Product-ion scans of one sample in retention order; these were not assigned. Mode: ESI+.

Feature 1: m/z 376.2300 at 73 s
> 99.024:0.36
> 113.081:0.09
> 157.097:0.51
> 169.152:0.10
> 299.177:0.07
> 313.228:0.09
> 331.187:0.07
> 341.231:0.37
> 358.372:0.21
> 359.165:1.00

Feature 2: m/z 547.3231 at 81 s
> 417.277:0.47
> 427.292:0.19
> 449.120:0.18
> 487.186:0.38
> 489.267:0.23
> 503.322:0.21
> 512.310:0.34
> 528.682:0.64
> 529.433:1.00
> 530.288:0.67

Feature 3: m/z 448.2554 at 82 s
> 99.049:0.15
> 115.073:0.14
> 123.088:0.14
> 157.056:0.16
> 169.134:0.27
> 318.207:0.25
> 385.334:0.13
> 413.141:0.30
> 430.412:0.23
> 431.296:1.00

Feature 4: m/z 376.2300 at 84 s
> 97.054:0.11
> 99.114:0.36
> 113.112:0.10
> 115.123:0.10
> 157.016:0.53
> 169.074:0.09
> 331.220:0.10
> 341.239:0.41
> 358.404:0.21
> 359.167:1.00

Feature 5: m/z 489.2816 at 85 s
> 359.243:0.25
> 391.103:0.16
> 401.281:0.19
> 429.170:0.29
> 431.253:0.25
> 443.323:0.19
> 454.276:0.28
> 471.166:1.00
> 472.201:0.75
> 480.813:0.66

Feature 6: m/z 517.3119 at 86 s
> 270.974:0.23
> 313.131:0.20
> 387.196:0.44
> 429.241:0.26
> 443.233:0.23
> 457.240:0.36
> 459.375:0.24
> 482.306:0.38
> 499.349:1.00
> 500.341:0.92

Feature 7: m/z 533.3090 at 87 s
> 343.275:0.16
> 403.291:0.37
> 435.203:0.17
> 473.270:0.32
> 475.261:0.27
> 498.288:0.38
> 514.606:0.16
> 515.356:1.00
> 516.273:0.72
> 524.811:0.89

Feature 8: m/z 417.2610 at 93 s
> 97.065:0.07
> 99.094:0.12
> 157.120:0.11
> 169.164:0.07
> 341.158:0.19
> 355.343:0.13
> 373.275:0.13
> 383.156:0.39
> 400.375:0.16
> 401.204:1.00

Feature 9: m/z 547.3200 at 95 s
> 417.285:0.18
> 449.094:0.18
> 484.513:0.14
> 487.248:0.21
> 489.326:0.16
> 501.282:0.11
> 503.268:0.13
> 512.420:0.24
> 529.094:1.00
> 530.327:0.63

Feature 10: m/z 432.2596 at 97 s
> 345.215:0.08
> 373.038:0.14
> 375.259:0.08
> 387.291:0.08
> 388.257:0.08
> 397.232:0.10
> 398.255:0.14
> 415.278:0.62
> 416.228:1.00
> 432.264:0.14

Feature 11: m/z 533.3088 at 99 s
> 403.340:0.21
> 435.155:0.19
> 445.315:0.21
> 473.242:0.38
> 475.290:0.27
> 498.232:0.35
> 514.671:0.20
> 515.309:1.00
> 516.243:0.63
> 524.798:0.56

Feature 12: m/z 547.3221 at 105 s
> 417.316:0.44
> 427.100:0.16
> 448.996:0.18
> 459.371:0.23
> 487.355:0.31
> 489.308:0.19
> 512.332:0.46
> 528.649:0.49
> 529.419:1.00
> 530.307:0.79

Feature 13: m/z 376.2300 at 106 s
> 97.088:0.15
> 99.047:0.38
> 113.074:0.12
> 115.141:0.09
> 157.062:0.59
> 299.252:0.10
> 331.243:0.08
> 341.114:0.49
> 358.356:0.24
> 359.211:1.00

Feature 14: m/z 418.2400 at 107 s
> 99.057:0.10
> 111.148:0.06
> 123.014:0.07
> 157.104:0.11
> 341.240:0.12
> 355.186:0.10
> 373.251:0.11
> 383.222:0.23
> 400.370:0.20
> 401.226:1.00

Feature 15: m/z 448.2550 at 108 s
> 97.110:0.16
> 113.109:0.16
> 115.118:0.16
> 123.075:0.18
> 157.014:0.16
> 169.085:0.32
> 318.227:0.35
> 413.200:0.45
> 430.433:0.29
> 431.315:1.00

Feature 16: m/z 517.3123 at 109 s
> 313.217:0.19
> 327.155:0.37
> 387.192:0.50
> 429.357:0.19
> 443.340:0.19
> 457.091:0.44
> 459.355:0.42
> 482.439:0.43
> 499.289:1.00
> 500.251:1.00

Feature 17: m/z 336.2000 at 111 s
> 99.090:0.09
> 115.142:0.10
> 123.144:0.08
> 222.103:0.07
> 273.166:0.08
> 276.177:0.15
> 300.156:0.12
> 301.242:0.12
> 318.219:1.00
> 319.261:0.52

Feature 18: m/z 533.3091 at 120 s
> 403.180:0.31
> 435.038:0.21
> 445.293:0.19
> 473.226:0.34
> 475.246:0.23
> 497.407:0.18
> 498.342:0.31
> 515.235:1.00
> 516.308:0.64
> 524.885:0.50

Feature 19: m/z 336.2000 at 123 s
> 97.088:0.13
> 101.114:0.12
> 273.145:0.11
> 276.050:0.20
> 278.251:0.16
> 290.141:0.10
> 300.169:0.12
> 301.213:0.13
> 318.161:1.00
> 319.107:0.62

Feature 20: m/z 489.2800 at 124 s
> 359.289:0.19
> 401.261:0.14
> 429.244:0.17
> 445.328:0.12
> 453.307:0.13
> 454.322:0.30
> 470.464:0.18
> 471.320:0.93
> 472.222:1.00
> 480.857:0.63

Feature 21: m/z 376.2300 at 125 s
> 97.033:0.13
> 99.008:0.35
> 123.051:0.07
> 157.024:0.54
> 299.087:0.09
> 313.232:0.07
> 331.145:0.08
> 341.156:0.42
> 358.286:0.19
> 359.171:1.00

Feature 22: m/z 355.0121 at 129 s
> 247.101:0.21
> 267.149:0.05
> 279.301:0.08
> 292.941:0.52
> 295.099:0.66
> 297.139:0.05
> 309.011:1.00
> 311.062:0.14
> 337.064:0.81
> 338.164:0.06

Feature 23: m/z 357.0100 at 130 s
> 247.254:0.17
> 295.074:0.36
> 296.983:0.54
> 310.098:0.13
> 311.144:1.00
> 312.175:0.12
> 313.103:0.17
> 321.284:0.12
> 338.154:0.15
> 339.058:0.74

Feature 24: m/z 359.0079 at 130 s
> 247.137:0.25
> 296.975:0.53
> 299.017:0.56
> 311.945:0.27
> 313.008:1.00
> 314.290:0.12
> 315.219:0.10
> 340.021:0.21
> 341.074:0.93
> 342.303:0.17

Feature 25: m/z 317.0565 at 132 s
> 168.144:0.07
> 235.014:0.04
> 257.254:0.03
> 259.227:0.04
> 271.015:1.00
> 272.067:0.04
> 275.168:0.05
> 289.135:0.48
> 299.078:0.93
> 300.239:0.10

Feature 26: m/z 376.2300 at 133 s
> 97.085:0.10
> 99.054:0.26
> 113.074:0.09
> 115.117:0.08
> 123.113:0.08
> 157.057:0.42
> 331.066:0.33
> 341.278:0.35
> 358.408:0.18
> 359.176:1.00

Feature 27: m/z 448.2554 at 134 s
> 97.069:0.09
> 99.009:0.10
> 123.052:0.09
> 169.074:0.13
> 318.265:0.20
> 371.232:0.11
> 385.197:0.11
> 413.221:0.19
> 430.267:0.21
> 431.232:1.00

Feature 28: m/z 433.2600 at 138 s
> 370.209:0.07
> 373.139:0.10
> 387.179:0.11
> 389.229:0.07
> 397.233:0.10
> 398.255:0.11
> 401.267:0.07
> 414.215:0.07
> 415.246:0.72
> 416.318:1.00

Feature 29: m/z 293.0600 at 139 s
> 97.005:0.55
> 101.060:0.14
> 119.071:0.22
> 149.037:0.14
> 160.061:0.16
> 165.032:0.07
> 167.047:0.21
> 197.058:0.92
> 215.069:1.00
> 243.019:0.28

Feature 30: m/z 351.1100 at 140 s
> 123.094:0.10
> 263.186:0.07
> 289.243:0.13
> 291.265:0.13
> 293.230:0.17
> 305.230:0.12
> 309.289:0.09
> 315.206:0.13
> 332.209:0.06
> 333.231:1.00

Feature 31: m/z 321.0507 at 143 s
> 141.093:0.02
> 165.064:0.04
> 195.076:1.00
> 279.085:0.02
> 303.202:0.10

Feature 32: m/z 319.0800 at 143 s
> 99.104:0.11
> 157.167:0.12
> 169.175:0.10
> 243.283:0.11
> 259.154:0.11
> 261.232:0.11
> 273.310:0.15
> 283.259:0.10
> 301.173:1.00
> 302.111:0.76

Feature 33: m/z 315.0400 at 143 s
> 118.987:0.03
> 189.029:0.01
> 219.040:0.05
> 255.114:0.02
> 269.130:0.01
> 283.012:0.11
> 287.140:0.01
> 297.125:0.01
> 300.112:0.02
> 315.038:1.00

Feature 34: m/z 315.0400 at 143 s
> 219.133:0.09
> 255.113:0.16
> 269.090:0.24
> 279.222:0.07
> 283.085:0.85
> 287.163:0.40
> 296.292:0.13
> 297.173:1.00
> 298.192:0.12
> 300.150:0.08

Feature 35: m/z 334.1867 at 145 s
> 97.099:0.23
> 99.114:0.24
> 113.112:0.19
> 149.134:0.16
> 157.149:0.17
> 169.205:0.28
> 171.047:0.18
> 299.257:0.19
> 316.168:0.47
> 317.180:1.00

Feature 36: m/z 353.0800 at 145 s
> 101.060:0.03
> 127.016:0.65
> 179.047:0.10
> 197.058:0.20
> 227.069:1.00

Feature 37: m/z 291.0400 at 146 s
> 126.980:0.07
> 165.036:0.17
> 169.101:0.02
> 213.022:0.72
> 227.111:0.03
> 245.160:0.02
> 255.170:0.02
> 258.991:1.00
> 273.133:0.33
> 274.092:0.08

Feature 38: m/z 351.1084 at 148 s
> 123.129:0.11
> 171.214:0.09
> 237.089:0.07
> 291.277:0.17
> 293.260:0.14
> 305.178:0.14
> 309.184:0.14
> 315.139:0.12
> 318.988:0.08
> 333.368:1.00

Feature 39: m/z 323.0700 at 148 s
> 97.005:0.19
> 127.016:1.00
> 167.047:0.11
> 179.047:0.08
> 195.042:0.19
> 196.046:0.34
> 197.058:0.61
> 227.069:0.50
> 245.079:0.45
> 273.030:0.15

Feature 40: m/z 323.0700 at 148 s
> 195.077:0.04
> 196.055:0.05
> 197.034:0.24
> 227.057:0.30
> 245.046:1.00
> 263.195:0.03
> 273.017:0.18
> 277.157:0.02
> 291.001:0.70
> 305.098:0.48

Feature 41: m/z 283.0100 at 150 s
> 89.072:0.60
> 123.152:0.13
> 133.054:0.77
> 177.120:1.00
> 195.101:0.22
> 209.041:0.12
> 221.164:0.11
> 237.168:0.17
> 239.189:0.16
> 265.146:0.62

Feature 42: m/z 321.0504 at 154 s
> 165.052:0.06
> 191.012:0.03
> 195.013:1.00
> 207.147:0.03
> 221.125:0.03
> 233.169:0.07
> 261.145:0.09
> 263.214:0.04
> 278.984:0.03
> 303.183:0.18

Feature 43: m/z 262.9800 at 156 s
> 104.992:1.00
> 180.979:0.07
> 262.983:0.03

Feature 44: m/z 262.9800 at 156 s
> 105.018:1.00
> 181.002:0.21
> 184.115:0.08
> 203.009:0.14
> 205.193:0.12
> 221.149:0.09
> 227.127:0.10
> 230.035:0.08
> 231.067:0.08
> 245.171:0.63

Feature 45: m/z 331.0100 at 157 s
> 104.992:0.10
> 173.019:0.04
> 248.967:0.03
> 249.002:0.03
> 249.059:0.02
> 249.108:0.03
> 262.982:0.04
> 271.093:0.03
> 273.109:0.02
> 331.012:1.00

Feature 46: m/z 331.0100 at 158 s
> 248.118:0.15
> 249.072:0.93
> 253.218:0.23
> 263.038:0.29
> 271.209:0.38
> 273.203:0.15
> 285.253:0.12
> 295.150:0.12
> 299.017:1.00
> 313.163:0.74

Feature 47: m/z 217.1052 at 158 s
> 118.911:0.04
> 129.123:0.05
> 134.947:0.08
> 155.120:0.15
> 158.191:0.07
> 159.208:0.10
> 173.036:1.00
> 175.209:0.21
> 176.014:0.04
> 199.195:0.47

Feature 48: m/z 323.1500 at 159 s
> 123.042:0.06
> 127.016:0.08
> 193.084:0.04
> 197.058:0.05
> 209.079:0.13
> 227.069:0.04
> 245.079:0.04
> 262.899:0.06
> 263.126:0.09
> 323.148:1.00

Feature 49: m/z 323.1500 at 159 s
> 193.097:0.38
> 209.057:0.79
> 223.118:0.43
> 227.092:0.24
> 235.125:0.33
> 245.077:1.00
> 263.112:0.97
> 265.201:0.23
> 291.055:0.65
> 305.199:0.99

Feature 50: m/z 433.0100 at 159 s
> 269.015:1.00
> 351.020:0.14
> 415.314:0.19
> 416.359:0.05

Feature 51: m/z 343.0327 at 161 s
> 183.100:0.20
> 197.170:0.14
> 211.181:0.22
> 213.032:0.37
> 243.140:0.30
> 255.137:0.82
> 261.059:1.00
> 269.158:0.20
> 283.218:0.18
> 325.242:0.33

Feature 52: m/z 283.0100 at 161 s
> 104.993:0.01
> 123.042:0.01
> 133.087:0.02
> 195.100:0.01
> 209.079:0.03
> 225.074:0.01
> 265.106:0.01
> 283.012:1.00

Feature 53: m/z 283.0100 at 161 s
> 89.053:0.30
> 123.113:0.28
> 133.081:0.61
> 177.079:0.64
> 195.113:0.46
> 209.043:0.74
> 223.115:0.33
> 225.115:0.29
> 237.154:0.17
> 265.151:1.00

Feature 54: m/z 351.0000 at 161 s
> 104.992:0.58
> 123.042:0.27
> 186.912:1.00
> 186.996:0.98
> 187.035:0.12
> 237.110:0.26
> 249.147:0.16
> 268.916:0.74
> 291.121:0.31
> 291.157:0.15

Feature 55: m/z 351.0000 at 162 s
> 123.050:0.11
> 193.042:0.08
> 237.068:0.15
> 249.194:0.15
> 263.169:0.13
> 268.940:1.00
> 291.078:0.47
> 293.124:0.14
> 319.080:0.22
> 333.252:0.23

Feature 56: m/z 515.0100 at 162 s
> 104.992:0.24
> 123.042:0.06
> 128.954:0.03
> 137.058:0.03
> 181.084:0.04
> 186.996:1.00
> 268.917:0.09
> 268.999:0.84
> 271.096:0.03
> 385.160:0.03

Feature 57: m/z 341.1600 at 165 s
> 123.046:0.14
> 181.095:0.28
> 183.060:0.31
> 193.125:0.14
> 209.053:1.00
> 253.099:0.39
> 259.067:0.22
> 267.061:0.15
> 281.073:0.19
> 323.186:0.33

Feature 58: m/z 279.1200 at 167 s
> 123.082:0.11
> 191.072:0.61
> 201.130:0.11
> 205.097:0.11
> 219.082:0.33
> 221.142:0.26
> 233.101:0.25
> 235.165:0.13
> 243.133:0.17
> 261.125:1.00

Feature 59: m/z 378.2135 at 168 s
> 97.064:0.65
> 99.044:1.00
> 115.076:0.65
> 116.154:0.55
> 131.071:0.53
> 211.174:0.52
> 310.365:0.47
> 318.142:0.85
> 332.885:0.47
> 360.180:0.59

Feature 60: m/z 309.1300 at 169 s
> 123.147:0.25
> 179.102:0.23
> 193.095:0.22
> 195.142:0.17
> 221.206:0.32
> 227.070:0.19
> 249.121:0.83
> 251.136:0.60
> 263.120:0.19
> 291.179:1.00

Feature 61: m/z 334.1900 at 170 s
> 97.065:1.00
> 99.044:0.94
> 101.060:0.70
> 111.081:0.31
> 113.060:0.40
> 115.075:0.57
> 131.070:0.37
> 157.086:0.56
> 169.087:0.53
> 176.067:0.40

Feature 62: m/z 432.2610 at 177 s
> 303.127:0.08
> 345.314:0.14
> 373.214:0.14
> 375.286:0.11
> 387.163:0.12
> 389.303:0.08
> 397.389:0.14
> 398.206:0.19
> 415.288:1.00
> 416.224:0.90

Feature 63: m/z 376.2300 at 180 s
> 97.096:0.15
> 99.106:0.36
> 113.093:0.12
> 115.074:0.08
> 157.055:0.55
> 169.092:0.08
> 313.178:0.08
> 341.196:0.37
> 358.353:0.24
> 359.196:1.00

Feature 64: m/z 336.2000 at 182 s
> 97.065:0.98
> 99.045:0.66
> 101.060:0.62
> 111.081:0.43
> 113.060:0.61
> 123.081:0.75
> 131.071:0.86
> 138.091:0.44
> 277.141:0.57
> 318.212:1.00

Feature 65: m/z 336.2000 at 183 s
> 99.067:0.13
> 115.085:0.17
> 123.043:0.16
> 131.021:0.15
> 276.216:0.13
> 277.156:0.37
> 278.230:0.13
> 290.178:0.11
> 318.129:1.00
> 319.142:0.63

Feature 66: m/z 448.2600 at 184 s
> 97.064:0.15
> 99.086:0.14
> 115.029:0.15
> 123.064:0.17
> 169.068:0.24
> 318.193:0.34
> 371.302:0.15
> 413.237:0.38
> 430.374:0.36
> 431.270:1.00

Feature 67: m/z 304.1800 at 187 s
> 97.136:0.07
> 137.051:0.05
> 169.085:0.07
> 215.201:0.05
> 227.076:0.04
> 241.189:0.05
> 259.203:0.05
> 269.195:0.15
> 286.178:0.25
> 287.145:1.00

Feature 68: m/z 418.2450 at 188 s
> 99.130:0.07
> 123.140:0.07
> 157.100:0.08
> 169.125:0.06
> 341.270:0.13
> 355.130:0.11
> 373.298:0.11
> 383.112:0.30
> 399.736:0.08
> 401.048:1.00

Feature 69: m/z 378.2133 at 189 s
> 99.015:0.60
> 101.067:0.32
> 111.073:0.28
> 113.052:0.35
> 115.095:0.36
> 123.140:0.29
> 157.113:0.48
> 248.125:0.24
> 360.034:0.93
> 361.207:1.00

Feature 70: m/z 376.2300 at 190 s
> 97.078:0.13
> 99.041:0.29
> 113.055:0.12
> 123.151:0.09
> 157.046:0.43
> 169.137:0.09
> 299.177:0.10
> 341.092:0.41
> 358.400:0.22
> 359.172:1.00

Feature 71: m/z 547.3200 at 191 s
> 97.065:0.33
> 123.042:0.66
> 137.058:0.41
> 197.079:0.57
> 211.094:0.45
> 269.137:0.52
> 274.084:0.50
> 529.155:1.00
> 530.194:0.36
> 547.324:0.43

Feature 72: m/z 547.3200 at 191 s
> 341.173:0.06
> 343.224:0.06
> 357.167:0.15
> 417.224:0.36
> 459.304:0.12
> 487.136:0.14
> 512.266:0.16
> 515.246:0.09
> 529.135:1.00
> 530.169:0.78

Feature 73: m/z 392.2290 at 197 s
> 97.088:0.17
> 99.027:0.22
> 113.031:0.25
> 115.102:0.14
> 157.141:0.26
> 357.237:0.31
> 373.222:0.13
> 374.250:0.55
> 375.140:1.00
> 392.226:0.15

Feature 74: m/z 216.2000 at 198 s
> 100.054:1.00
> 132.047:0.03
> 158.088:0.05
> 170.210:0.03
> 174.147:0.05
> 181.235:0.04
> 184.210:0.03
> 188.046:0.03
> 198.125:0.89
> 199.165:0.72

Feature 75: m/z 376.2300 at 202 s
> 97.036:0.12
> 99.111:0.33
> 157.057:0.43
> 169.160:0.08
> 209.077:0.14
> 299.271:0.07
> 313.119:0.07
> 341.190:0.40
> 358.256:0.19
> 359.161:1.00

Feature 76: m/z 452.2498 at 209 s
> 113.127:0.25
> 123.083:0.23
> 388.281:0.32
> 392.374:0.15
> 395.123:0.29
> 396.125:0.47
> 417.340:0.16
> 433.275:0.39
> 434.257:1.00
> 435.311:0.42

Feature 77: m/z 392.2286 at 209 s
> 99.053:0.22
> 113.155:0.24
> 115.099:0.17
> 123.028:0.11
> 157.126:0.32
> 329.324:0.11
> 332.187:0.12
> 357.219:0.31
> 374.283:0.54
> 375.192:1.00

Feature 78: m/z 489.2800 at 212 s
> 359.208:0.13
> 401.245:0.18
> 425.457:0.19
> 429.143:0.29
> 443.362:0.19
> 453.330:0.21
> 454.308:0.26
> 471.170:1.00
> 472.248:0.88
> 480.844:0.53

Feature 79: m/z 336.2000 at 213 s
> 99.110:0.15
> 113.087:0.16
> 123.126:0.14
> 215.150:0.22
> 276.113:0.17
> 278.182:0.10
> 300.257:0.14
> 301.223:0.21
> 318.256:1.00
> 319.265:0.45

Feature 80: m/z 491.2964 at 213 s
> 113.007:0.13
> 123.119:0.17
> 141.046:0.14
> 157.054:0.15
> 362.239:0.37
> 432.352:0.28
> 457.287:0.56
> 473.364:0.17
> 474.348:1.00
> 475.196:0.94

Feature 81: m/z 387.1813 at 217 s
> 97.046:0.04
> 105.077:1.00
> 119.034:0.06
> 127.027:0.16
> 233.062:0.05
> 245.095:0.04
> 263.099:0.16
> 265.197:0.09
> 281.096:0.41
> 369.236:0.10

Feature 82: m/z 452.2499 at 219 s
> 99.111:0.44
> 113.041:0.38
> 123.118:0.34
> 157.037:0.18
> 388.261:0.37
> 395.199:0.21
> 396.117:0.49
> 433.365:0.37
> 434.291:1.00
> 435.292:0.54

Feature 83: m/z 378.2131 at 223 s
> 99.135:0.68
> 101.010:0.32
> 111.107:0.37
> 113.051:0.35
> 115.002:0.47
> 141.055:0.42
> 157.075:0.60
> 248.088:0.55
> 360.171:0.71
> 361.118:1.00

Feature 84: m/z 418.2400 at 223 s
> 99.099:0.13
> 157.066:0.10
> 169.124:0.08
> 341.205:0.15
> 355.231:0.10
> 373.293:0.15
> 383.253:0.32
> 400.478:0.26
> 401.207:1.00
> 418.244:0.10

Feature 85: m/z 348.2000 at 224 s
> 97.086:0.08
> 99.075:0.08
> 113.092:0.11
> 169.072:0.12
> 185.110:0.08
> 285.225:0.09
> 297.283:0.07
> 313.176:0.37
> 330.208:0.41
> 331.135:1.00

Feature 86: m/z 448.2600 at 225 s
> 99.136:0.15
> 123.111:0.16
> 157.027:0.16
> 169.090:0.29
> 318.179:0.25
> 371.275:0.14
> 403.171:0.15
> 413.241:0.36
> 430.322:0.37
> 431.229:1.00

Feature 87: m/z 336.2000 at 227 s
> 97.065:0.92
> 99.044:0.34
> 101.060:0.45
> 115.076:0.39
> 120.946:0.26
> 123.080:0.48
> 220.976:0.34
> 293.365:0.26
> 318.214:1.00

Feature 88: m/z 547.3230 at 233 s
> 417.239:0.44
> 418.251:0.11
> 449.203:0.11
> 459.430:0.11
> 487.256:0.17
> 489.270:0.12
> 512.318:0.13
> 528.560:0.22
> 529.394:1.00
> 530.300:0.60

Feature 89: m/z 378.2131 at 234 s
> 97.092:0.70
> 99.004:0.86
> 111.113:0.26
> 113.118:0.52
> 123.116:0.50
> 141.148:0.27
> 157.078:0.57
> 248.228:0.36
> 360.274:0.68
> 361.212:1.00

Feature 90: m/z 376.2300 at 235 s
> 97.077:0.11
> 99.016:0.44
> 113.097:0.14
> 157.055:0.59
> 169.167:0.08
> 331.251:0.09
> 341.116:0.49
> 357.386:0.08
> 358.398:0.27
> 359.176:1.00

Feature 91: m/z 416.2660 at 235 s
> 255.150:0.09
> 329.220:0.17
> 357.144:0.21
> 359.241:0.09
> 371.286:0.13
> 381.254:0.22
> 382.220:0.14
> 385.213:0.08
> 399.258:1.00
> 400.298:0.88

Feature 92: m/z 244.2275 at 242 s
> 87.101:0.21
> 100.080:1.00
> 104.040:0.07
> 167.180:0.02
> 226.204:0.72
> 227.183:0.35
> 244.231:0.75

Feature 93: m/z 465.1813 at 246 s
> 331.174:0.04
> 377.111:0.03
> 387.198:0.61
> 408.343:0.06
> 409.150:0.98
> 433.138:1.00
> 433.786:0.02
> 447.347:0.05

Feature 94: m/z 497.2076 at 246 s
> 197.102:0.13
> 301.203:0.03
> 401.271:0.42
> 419.260:1.00
> 439.215:0.03
> 440.218:0.12
> 441.187:0.08
> 447.201:0.22
> 465.233:0.53
> 479.249:0.29

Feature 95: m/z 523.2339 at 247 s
> 251.102:0.14
> 393.292:0.27
> 409.227:0.17
> 435.268:0.18
> 463.322:0.38
> 465.169:1.00
> 487.347:0.13
> 504.608:0.45
> 505.354:0.69
> 506.293:0.18

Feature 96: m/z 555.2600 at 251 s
> 237.054:0.03
> 311.259:0.04
> 425.279:0.08
> 465.384:0.06
> 495.337:0.07
> 496.391:0.10
> 497.266:1.00
> 537.378:0.12
> 538.347:0.04
> 546.935:0.06

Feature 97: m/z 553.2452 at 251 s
> 123.042:0.33
> 137.058:0.13
> 193.083:0.23
> 195.043:0.18
> 209.079:0.15
> 267.122:0.15
> 369.183:0.14
> 439.129:0.39
> 495.193:1.00
> 553.247:0.16

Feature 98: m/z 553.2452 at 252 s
> 195.119:0.03
> 309.184:0.04
> 365.235:0.04
> 367.251:0.03
> 423.297:0.08
> 439.301:0.03
> 465.302:0.06
> 493.144:0.07
> 495.227:1.00
> 535.381:0.15

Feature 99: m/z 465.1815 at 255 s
> 331.173:0.04
> 377.112:0.03
> 387.207:0.63
> 408.186:0.05
> 409.143:0.75
> 409.868:0.02
> 433.176:1.00

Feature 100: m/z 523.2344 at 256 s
> 295.277:0.06
> 393.002:0.08
> 421.214:0.06
> 423.318:0.06
> 463.290:0.22
> 465.179:1.00
> 487.445:0.11
> 504.432:0.18
> 505.306:0.28
> 506.239:0.10

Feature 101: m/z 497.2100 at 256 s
> 197.054:0.12
> 370.190:0.03
> 401.205:0.44
> 419.183:1.00
> 439.151:0.08
> 440.145:0.35
> 441.148:0.15
> 447.118:0.22
> 465.168:0.51
> 479.203:0.26

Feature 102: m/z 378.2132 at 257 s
> 97.130:0.45
> 99.119:0.54
> 111.112:0.45
> 113.122:0.32
> 156.980:0.54
> 248.137:0.35
> 322.180:0.35
> 343.252:0.37
> 360.220:1.00
> 361.266:0.89

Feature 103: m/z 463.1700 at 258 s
> 275.009:0.13
> 351.040:0.21
> 407.103:1.00
> 463.165:0.26

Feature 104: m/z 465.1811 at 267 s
> 331.184:0.04
> 377.117:0.02
> 387.224:0.63
> 408.339:0.09
> 409.171:0.60
> 433.209:1.00

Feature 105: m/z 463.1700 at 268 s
> 275.009:0.09
> 351.040:0.18
> 407.103:1.00
> 463.166:0.27

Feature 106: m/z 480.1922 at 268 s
> 149.037:0.07
> 179.047:0.98
> 180.051:0.07
> 275.012:0.05
> 351.042:0.17
> 407.103:1.00
> 423.134:0.10
> 424.138:0.06
> 463.166:0.49
> 480.189:0.09

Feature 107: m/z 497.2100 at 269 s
> 181.026:0.30
> 195.042:0.76
> 196.046:0.33
> 313.120:0.21
> 314.124:0.34
> 369.184:0.23
> 370.187:0.72
> 371.190:0.53
> 440.133:0.99
> 441.135:1.00

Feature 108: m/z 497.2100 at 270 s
> 195.056:0.04
> 370.200:0.10
> 401.262:0.06
> 419.235:0.14
> 439.298:0.28
> 440.182:1.00
> 441.124:0.41
> 447.192:0.04
> 465.211:0.09
> 479.227:0.05

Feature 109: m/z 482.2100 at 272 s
> 463.254:0.04
> 464.511:0.15
> 465.228:1.00

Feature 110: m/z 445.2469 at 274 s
> 325.321:0.22
> 385.234:0.20
> 399.355:0.27
> 409.314:0.22
> 410.307:0.23
> 426.746:0.16
> 427.409:1.00
> 428.468:0.48
> 429.279:0.24
> 436.777:0.18

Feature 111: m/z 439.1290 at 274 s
> 165.076:0.04
> 179.046:0.03
> 195.052:0.92
> 209.043:0.03
> 283.174:0.08
> 309.224:0.02
> 313.146:1.00
> 379.309:0.04
> 383.098:0.42
> 421.277:0.08

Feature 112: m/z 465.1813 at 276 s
> 331.161:0.04
> 377.226:0.03
> 387.201:0.64
> 408.338:0.04
> 409.161:0.74
> 433.171:1.00
> 447.153:0.03

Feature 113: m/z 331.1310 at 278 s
> 83.090:0.10
> 175.022:0.66
> 181.033:0.07
> 227.058:0.10
> 231.105:0.44
> 253.010:0.02
> 275.115:1.00
> 313.278:0.09

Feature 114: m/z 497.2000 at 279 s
> 181.026:0.22
> 195.042:0.68
> 196.046:0.33
> 197.047:0.23
> 314.124:0.25
> 370.187:0.44
> 371.190:0.47
> 440.133:0.72
> 441.135:1.00
> 497.197:0.75

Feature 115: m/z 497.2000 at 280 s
> 195.015:0.04
> 370.218:0.09
> 371.206:0.03
> 439.239:0.22
> 440.175:1.00
> 441.101:0.55

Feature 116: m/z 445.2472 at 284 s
> 325.307:0.14
> 373.233:0.18
> 381.445:0.13
> 385.211:0.26
> 399.374:0.25
> 409.179:0.25
> 427.320:1.00
> 428.223:0.30
> 429.130:0.42
> 436.885:0.16

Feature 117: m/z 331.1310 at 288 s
> 175.026:0.66
> 181.044:0.08
> 227.086:0.10
> 231.080:0.47
> 252.990:0.12
> 254.995:0.09
> 271.193:0.07
> 275.087:1.00
> 313.234:0.58
> 314.260:0.16

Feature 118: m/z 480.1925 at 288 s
> 179.083:0.16
> 331.132:0.20
> 332.135:0.12
> 377.092:0.12
> 423.135:0.19
> 424.136:0.15
> 433.155:0.20
> 434.157:0.12
> 463.165:1.00
> 480.189:0.11

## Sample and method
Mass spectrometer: LTQ Velos ETD
Run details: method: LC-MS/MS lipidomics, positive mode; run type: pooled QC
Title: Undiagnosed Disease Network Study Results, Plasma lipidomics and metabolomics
